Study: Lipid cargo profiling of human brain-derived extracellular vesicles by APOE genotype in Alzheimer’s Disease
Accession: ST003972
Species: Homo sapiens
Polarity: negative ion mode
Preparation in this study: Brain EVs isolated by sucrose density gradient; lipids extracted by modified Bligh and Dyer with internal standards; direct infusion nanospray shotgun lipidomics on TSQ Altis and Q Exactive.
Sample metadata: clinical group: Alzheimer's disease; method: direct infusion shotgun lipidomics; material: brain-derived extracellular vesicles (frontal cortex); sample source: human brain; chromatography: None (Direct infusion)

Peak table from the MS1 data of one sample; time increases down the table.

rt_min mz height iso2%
2.08 835.629 6.7e4 -
2.08 788.584 6.0e4 -
2.08 793.506 5.6e4 -
2.08 815.529 5.0e4 -
2.08 682.510 4.9e4 -
2.08 918.544 4.8e4 -
2.08 792.939 4.6e4 -
2.08 839.602 4.4e4 -
2.08 782.571 4.2e4 -
2.08 579.280 4.2e4 -
2.08 798.567 4.0e4 -
2.08 726.948 3.7e4 -
2.08 558.315 3.3e4 -
2.09 631.546 5.9e4 -
2.09 657.580 5.9e4 -
2.09 609.951 5.8e4 -
2.09 744.485 4.7e4 -
2.09 974.936 4.4e4 -
2.09 875.614 4.2e4 -
2.09 636.390 3.9e4 -
2.10 729.529 6.3e4 -
2.10 578.348 4.1e4 -
2.10 632.358 3.5e4 -
2.11 799.534 5.3e4 -
2.11 701.998 5.1e4 -
2.11 677.493 4.6e4 -
2.11 918.837 4.4e4 -
2.11 581.330 4.2e4 -
2.11 805.524 4.2e4 -
2.11 742.500 4.1e4 -
2.11 779.581 3.9e4 -
2.12 860.536 6.5e4 -
2.12 556.342 5.1e4 -
2.12 818.520 4.4e4 -
2.14 842.521 4.8e4 -
2.15 809.534 4.2e4 -
2.15 680.380 3.9e4 -
2.15 632.493 3.8e4 -
2.15 805.505 5.9e4 -
2.15 838.526 4.6e4 -
2.16 752.502 4.5e4 -
2.17 772.522 5.8e4 -
2.17 807.554 5.4e4 -
2.18 698.975 6.7e4 -
2.18 872.532 6.6e4 -
2.18 911.568 6.2e4 -
2.18 828.505 5.6e4 -
2.18 583.288 5.4e4 -
2.18 898.547 5.4e4 -
2.18 637.357 5.1e4 -
2.18 744.955 4.8e4 -
2.18 642.948 4.7e4 -
2.18 896.568 4.6e4 -
2.18 590.348 4.5e4 -
2.18 973.840 4.4e4 -
2.18 686.606 4.4e4 -
2.18 851.641 4.1e4 -
2.18 601.462 3.9e4 -
2.18 646.374 3.8e4 -
2.19 692.944 6.4e4 -
2.19 801.514 5.5e4 -
2.19 904.952 5.2e4 -
2.19 943.807 4.0e4 -
2.19 874.584 3.6e4 -
2.20 659.540 6.2e4 -
2.20 763.571 5.4e4 -
2.20 847.665 4.5e4 -
2.20 729.546 4.4e4 -
2.21 630.209 6.5e4 -
2.21 863.615 6.1e4 -
2.21 634.374 4.8e4 -
2.21 591.404 4.5e4 -
2.22 868.608 5.6e4 -
2.22 798.554 4.6e4 -
2.22 776.438 4.2e4 -
2.22 594.380 5.5e4 -
2.22 793.505 3.6e4 -
2.24 880.612 3.7e4 -
2.25 825.582 4.5e4 -
2.25 557.322 3.4e4 -
2.26 814.599 4.8e4 -
2.26 742.334 4.4e4 -
2.26 858.948 4.4e4 -
2.26 843.522 4.1e4 -
2.26 930.637 4.0e4 -
2.26 701.998 4.0e4 -
2.26 752.561 3.7e4 -
2.26 742.501 3.6e4 -
2.26 899.513 3.6e4 -
2.27 772.523 5.1e4 -
2.27 788.584 5.0e4 -
2.27 810.494 4.3e4 -
2.27 875.679 4.2e4 -
2.27 624.353 3.5e4 -
2.29 779.546 5.0e4 -
2.29 726.482 4.9e4 -
2.29 881.522 4.6e4 -
2.29 806.573 4.4e4 -
2.29 654.561 4.4e4 -
2.29 692.416 4.3e4 -
2.29 677.494 4.2e4 -
2.29 710.954 4.1e4 -
2.29 632.493 4.0e4 -
2.29 918.544 3.8e4 -
2.29 741.507 3.7e4 -
2.29 668.577 6.2e4 -
2.29 805.524 5.7e4 -
2.29 829.581 5.1e4 -
2.29 709.443 4.7e4 -
2.29 648.353 4.7e4 -
2.29 776.438 3.3e4 -
2.30 896.495 4.8e4 -
2.30 744.955 3.9e4 -
2.31 682.528 4.1e4 -
2.31 818.520 3.7e4 -
2.31 757.524 3.4e4 -
2.32 676.384 5.3e4 -
2.32 930.537 4.8e4 -
2.32 664.385 4.5e4 -
2.32 763.555 4.4e4 -
2.32 583.289 4.2e4 -
2.32 662.369 4.1e4 -
2.32 608.358 4.0e4 -
2.32 606.343 4.0e4 -
2.33 584.301 3.8e4 -
2.33 965.563 3.3e4 -
2.33 686.606 3.3e4 -
2.34 726.948 4.9e4 -
2.34 694.959 3.3e4 -
2.35 631.509 3.8e4 -
2.36 620.358 6.1e4 -
2.36 756.557 5.0e4 -
2.36 858.949 4.1e4 -
2.36 988.848 4.0e4 -
2.36 860.677 3.7e4 -
2.36 779.522 3.4e4 -
2.39 676.951 4.7e4 -
2.39 618.343 3.3e4 -
2.40 944.944 4.2e4 -
2.41 805.505 5.2e4 -
2.41 874.511 4.2e4 -
2.41 776.963 4.1e4 -
2.41 624.353 4.0e4 -
2.41 580.364 3.8e4 -
2.42 975.786 6.4e4 -
2.42 805.524 6.0e4 -
2.42 563.337 4.8e4 -
2.42 631.546 4.6e4 -
2.42 806.573 4.4e4 -
2.42 718.395 4.0e4 -
2.42 825.581 3.9e4 -
2.42 694.396 3.7e4 -
2.42 906.662 3.3e4 -
2.42 814.599 3.3e4 -
2.42 863.641 5.7e4 -
2.42 765.529 4.6e4 -
2.42 918.837 3.7e4 -
2.42 792.957 3.4e4 -
2.43 899.513 5.0e4 -
2.43 632.358 3.6e4 -
2.44 632.493 4.4e4 -
2.44 918.545 4.3e4 -
2.44 660.555 4.0e4 -
2.44 854.556 3.8e4 -
2.45 701.998 3.9e4 -
2.47 564.296 6.1e4 -
2.47 652.385 5.8e4 -
2.47 779.546 5.7e4 -
2.47 815.529 5.1e4 -
2.47 922.660 5.0e4 -
2.47 682.396 4.8e4 -
2.47 881.503 4.6e4 -
2.47 898.546 4.6e4 -
2.47 949.569 4.4e4 -
2.47 584.301 4.1e4 -
2.47 599.530 3.7e4 -
2.48 788.509 5.2e4 -
2.48 911.569 5.0e4 -
2.48 838.526 4.2e4 -
2.48 599.322 3.4e4 -
2.49 965.563 3.3e4 -
2.49 742.335 3.2e4 -
2.49 682.509 3.9e4 -
2.49 581.330 3.7e4 -
2.50 704.379 3.8e4 -
2.51 875.679 4.6e4 -
2.54 777.567 5.8e4 -
2.54 840.539 5.3e4 -
2.54 637.356 5.0e4 -
2.54 591.404 4.5e4 -
2.54 770.955 3.8e4 -
2.55 723.481 7.5e4 -
2.55 807.504 6.6e4 -
2.55 822.565 6.4e4 -
2.55 868.608 6.0e4 -
2.55 799.534 5.7e4 -
2.55 845.614 5.7e4 -
2.55 756.558 5.6e4 -
2.55 622.337 5.5e4 -
2.55 556.342 5.5e4 -
